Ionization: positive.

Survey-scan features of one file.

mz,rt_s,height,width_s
128.953,198,7.4e1,127
154.984,199,3.4e1,5
501.982,200,4.9e1,3
487.015,200,4.1e1,4
393.064,200,8.3e1,4
467.064,200,8.1e1,3
367.090,200,3.9e1,4
494.113,200,3.8e1,3
239.047,200,3.7e1,4
951.021,200,3.5e1,3
189.052,200,3.5e1,3
449.063,201,4.4e1,3
259.122,201,3.6e1,3
504.182,203,7.7e1,2
440.035,205,1.3e2,3
225.077,205,1.2e2,4
404.151,205,6.2e1,2
125.026,206,4.2e1,2
487.049,206,3.1e1,4
154.991,210,3.9e1,7
307.177,211,4.5e1,3
369.118,212,6.2e1,5
757.206,213,7.3e1,4
279.133,213,1.5e2,3
327.196,216,3.1e1,2
154.990,219,4.3e1,8
186.960,220,6.9e1,15
369.115,221,9.9e1,3
794.111,223,4.6e1,2
102.015,223,4.4e1,9
440.139,224,9.2e1,2
835.143,224,3.4e1,3
364.123,224,7.4e1,3
158.005,227,1.2e2,28
425.077,229,1.5e2,3
349.070,229,4.0e1,4
448.037,229,3.6e1,2
409.105,229,1.4e2,3
175.040,229,1.2e2,3
418.165,229,8.5e1,2
